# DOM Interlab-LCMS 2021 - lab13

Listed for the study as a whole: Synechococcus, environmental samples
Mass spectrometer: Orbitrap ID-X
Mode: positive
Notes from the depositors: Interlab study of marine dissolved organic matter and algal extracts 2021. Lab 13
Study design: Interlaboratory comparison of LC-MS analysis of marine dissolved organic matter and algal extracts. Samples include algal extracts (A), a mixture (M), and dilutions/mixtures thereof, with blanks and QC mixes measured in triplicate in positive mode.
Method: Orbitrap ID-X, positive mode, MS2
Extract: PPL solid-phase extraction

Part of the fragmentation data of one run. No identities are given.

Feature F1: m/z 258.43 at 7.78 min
mz[111.19]=453
mz[113.17]=1000
mz[121.22]=69
mz[177.30]=125
mz[195.33]=98
mz[205.33]=107
mz[223.35]=400
mz[241.38]=287
mz[258.43]=49
mz[258.48]=31

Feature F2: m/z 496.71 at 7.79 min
mz[383.53]=307
mz[401.56]=488
mz[415.59]=351
mz[429.58]=468
mz[433.62]=330
mz[443.61]=407
mz[443.65]=393
mz[447.61]=527
mz[461.64]=1000
mz[461.67]=523
mz[462.64]=404
mz[479.63]=311
mz[479.67]=766
mz[479.70]=385

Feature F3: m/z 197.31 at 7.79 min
mz[55.07]=647
mz[81.15]=263
mz[91.14]=427
mz[93.16]=398
mz[101.12]=374
mz[107.19]=265
mz[109.21]=231
mz[119.20]=724
mz[133.23]=396
mz[137.23]=1000
mz[151.26]=448
mz[165.25]=381
mz[179.28]=431
mz[197.31]=423

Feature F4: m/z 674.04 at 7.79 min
mz[173.54]=34
mz[173.55]=23
mz[176.28]=150
mz[177.29]=27
mz[206.32]=45
mz[234.34]=28
mz[529.69]=9
mz[561.75]=8
mz[585.93]=228
mz[586.94]=100
mz[607.80]=8
mz[621.83]=8
mz[639.86]=11
mz[674.04]=1000

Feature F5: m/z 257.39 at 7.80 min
mz[101.16]=220
mz[109.17]=244
mz[111.19]=308
mz[113.17]=701
mz[137.20]=450
mz[137.23]=326
mz[161.26]=325
mz[165.22]=336
mz[165.25]=323
mz[179.28]=574
mz[193.24]=212
mz[197.28]=209
mz[197.31]=267
mz[207.31]=1000

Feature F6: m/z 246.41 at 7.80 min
mz[55.07]=310
mz[97.20]=957
mz[101.12]=1000
mz[107.19]=225
mz[115.15]=317
mz[119.20]=294
mz[133.23]=345
mz[137.23]=382
mz[151.26]=824
mz[161.26]=322
mz[169.29]=270
mz[179.28]=752
mz[193.31]=205
mz[197.31]=551

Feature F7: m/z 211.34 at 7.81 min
mz[81.15]=234
mz[85.15]=265
mz[105.17]=250
mz[107.19]=362
mz[109.17]=468
mz[115.15]=224
mz[119.20]=227
mz[135.21]=1000
mz[137.23]=231
mz[147.26]=594
mz[151.26]=279
mz[165.29]=335
mz[175.29]=295
mz[193.31]=702

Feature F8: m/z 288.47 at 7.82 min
mz[109.17]=408
mz[119.20]=164
mz[149.21]=300
mz[175.29]=293
mz[193.31]=163
mz[203.31]=225
mz[207.34]=364
mz[217.34]=257
mz[221.34]=1000
mz[235.37]=531
mz[239.36]=220
mz[253.39]=991
mz[288.45]=182
mz[288.48]=228

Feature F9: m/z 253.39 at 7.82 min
mz[105.17]=437
mz[109.17]=727
mz[111.15]=580
mz[119.20]=443
mz[151.23]=433
mz[153.21]=607
mz[175.29]=476
mz[189.31]=571
mz[193.31]=437
mz[207.34]=961
mz[217.34]=531
mz[221.34]=539
mz[235.37]=1000
mz[253.39]=578

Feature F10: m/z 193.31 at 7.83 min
mz[81.15]=111
mz[91.14]=195
mz[105.17]=338
mz[107.19]=88
mz[109.17]=163
mz[119.20]=284
mz[131.22]=133
mz[133.23]=89
mz[135.21]=246
mz[147.26]=1000
mz[149.24]=201
mz[165.29]=134
mz[175.29]=208
mz[193.31]=626

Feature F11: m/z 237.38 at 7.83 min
mz[93.16]=90
mz[121.18]=80
mz[131.22]=81
mz[135.21]=156
mz[149.24]=95
mz[159.27]=237
mz[163.24]=192
mz[173.54]=82
mz[177.27]=161
mz[177.30]=104
mz[181.27]=144
mz[219.36]=140
mz[237.35]=125
mz[237.38]=1000

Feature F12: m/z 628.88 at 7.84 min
mz[111.15]=165
mz[173.54]=1000
mz[448.76]=184
mz[503.65]=178
mz[535.71]=183
mz[545.70]=200
mz[563.73]=196
mz[563.77]=165
mz[577.76]=162
mz[577.80]=170
mz[595.79]=166
mz[595.83]=302
mz[596.84]=193
mz[613.05]=245

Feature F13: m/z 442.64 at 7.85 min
mz[289.39]=382
mz[317.42]=371
mz[331.48]=416
mz[349.47]=628
mz[367.50]=455
mz[377.50]=643
mz[377.53]=444
mz[381.53]=413
mz[391.56]=431
mz[395.53]=813
mz[409.55]=1000
mz[409.59]=825
mz[427.58]=660
mz[427.62]=424

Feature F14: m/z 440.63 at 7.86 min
mz[327.45]=52
mz[345.48]=77
mz[359.50]=52
mz[363.50]=68
mz[373.50]=82
mz[377.53]=69
mz[387.56]=58
mz[391.53]=121
mz[405.56]=152
mz[405.59]=95
mz[423.58]=175
mz[423.62]=77
mz[440.63]=83
mz[440.72]=1000

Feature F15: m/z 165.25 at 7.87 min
mz[67.12]=203
mz[79.13]=57
mz[81.15]=108
mz[91.14]=98
mz[93.16]=59
mz[95.14]=48
mz[95.18]=97
mz[105.17]=47
mz[109.17]=53
mz[109.21]=128
mz[119.20]=214
mz[123.20]=64
mz[137.23]=1000
mz[165.25]=280

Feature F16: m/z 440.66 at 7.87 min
mz[345.48]=132
mz[345.51]=77
mz[359.50]=80
mz[363.50]=118
mz[373.50]=126
mz[377.53]=103
mz[387.56]=98
mz[391.53]=168
mz[405.56]=207
mz[405.59]=177
mz[423.58]=219
mz[423.62]=137
mz[440.63]=97
mz[440.72]=1000

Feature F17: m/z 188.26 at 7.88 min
mz[128.18]=104
mz[146.20]=1000
mz[174.23]=222
mz[188.26]=318

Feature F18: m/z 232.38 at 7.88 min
mz[95.18]=77
mz[109.21]=101
mz[119.20]=103
mz[123.20]=153
mz[137.23]=535
mz[147.23]=43
mz[155.26]=38
mz[165.25]=1000
mz[169.29]=160
mz[183.28]=128
mz[197.31]=432
mz[201.31]=62
mz[215.34]=142
mz[232.29]=146

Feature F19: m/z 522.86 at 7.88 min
mz[110.21]=224
mz[427.60]=57
mz[434.76]=136
mz[469.65]=84
mz[473.65]=77
mz[487.68]=159
mz[487.72]=70
mz[504.83]=131
mz[505.67]=65
mz[505.71]=135
mz[505.74]=77
mz[505.84]=64
mz[522.75]=129
mz[522.86]=1000

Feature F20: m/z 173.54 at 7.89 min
mz[67.12]=142
mz[71.12]=74
mz[81.15]=79
mz[95.18]=1000
mz[96.18]=99
mz[105.17]=123
mz[130.21]=79
mz[131.22]=132
mz[145.25]=123
mz[146.21]=125
mz[173.23]=78
mz[173.27]=287
mz[173.30]=361
mz[173.54]=146

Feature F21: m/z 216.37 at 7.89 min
mz[69.14]=207
mz[81.15]=159
mz[93.16]=208
mz[95.18]=158
mz[121.22]=451
mz[124.21]=195
mz[137.23]=149
mz[138.24]=577
mz[138.26]=139
mz[139.25]=373
mz[166.26]=679
mz[170.29]=121
mz[184.32]=1000
mz[198.32]=226

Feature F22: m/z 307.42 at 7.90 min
mz[173.27]=322
mz[187.30]=305
mz[201.29]=229
mz[201.33]=247
mz[215.32]=241
mz[229.35]=389
mz[243.38]=239
mz[247.34]=346
mz[247.38]=385
mz[261.41]=278
mz[275.40]=302
mz[289.43]=337
mz[307.42]=271
mz[307.46]=1000

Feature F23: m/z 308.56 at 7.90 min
mz[59.11]=429
mz[69.14]=919
mz[104.17]=394
mz[189.28]=435
mz[203.31]=408
mz[231.33]=419
mz[240.43]=519
mz[248.37]=412
mz[249.36]=489
mz[277.38]=440
mz[291.41]=385
mz[291.45]=350
mz[308.46]=462
mz[308.56]=1000

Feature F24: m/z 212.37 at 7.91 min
mz[55.11]=369
mz[57.13]=178
mz[67.12]=277
mz[69.14]=552
mz[81.15]=376
mz[83.17]=488
mz[93.16]=319
mz[95.18]=166
mz[107.19]=305
mz[149.28]=561
mz[166.32]=742
mz[167.31]=189
mz[184.35]=213
mz[212.37]=1000

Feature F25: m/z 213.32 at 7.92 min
mz[57.09]=246
mz[79.13]=267
mz[81.15]=299
mz[83.13]=407
mz[93.16]=580
mz[107.19]=572
mz[135.21]=1000
mz[153.21]=241
mz[153.24]=547
mz[163.24]=331
mz[181.27]=483
mz[199.29]=236
mz[213.34]=265
mz[213.38]=271

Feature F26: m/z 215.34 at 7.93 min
mz[67.12]=102
mz[81.15]=48
mz[93.16]=87
mz[95.18]=216
mz[109.21]=287
mz[119.20]=191
mz[123.20]=366
mz[137.23]=1000
mz[147.23]=83
mz[155.26]=127
mz[165.25]=927
mz[169.29]=130
mz[183.28]=117
mz[197.31]=249

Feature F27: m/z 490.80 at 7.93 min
mz[93.16]=15
mz[110.21]=429
mz[111.21]=31
mz[416.73]=75
mz[417.73]=27
mz[444.75]=14
mz[454.75]=17
mz[462.78]=22
mz[472.77]=282
mz[473.78]=113
mz[490.69]=18
mz[490.80]=1000

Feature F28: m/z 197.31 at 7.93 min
mz[67.12]=74
mz[93.16]=82
mz[95.18]=74
mz[99.14]=76
mz[105.17]=58
mz[109.21]=70
mz[119.20]=124
mz[123.20]=1000
mz[137.23]=725
mz[147.23]=60
mz[151.26]=57
mz[165.25]=598
mz[179.28]=87
mz[197.31]=213

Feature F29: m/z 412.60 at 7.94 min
mz[271.40]=296
mz[299.42]=329
mz[303.42]=315
mz[317.45]=494
mz[331.48]=384
mz[335.48]=344
mz[345.48]=462
mz[349.51]=438
mz[359.50]=290
mz[363.50]=610
mz[377.53]=1000
mz[395.53]=290
mz[395.56]=958
mz[412.61]=305

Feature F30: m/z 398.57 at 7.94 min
mz[261.37]=346
mz[289.39]=390
mz[303.42]=560
mz[317.49]=328
mz[321.45]=553
mz[331.45]=541
mz[335.48]=640
mz[345.51]=434
mz[349.47]=834
mz[363.50]=1000
mz[363.54]=679
mz[381.53]=982
mz[381.57]=576
mz[398.57]=375
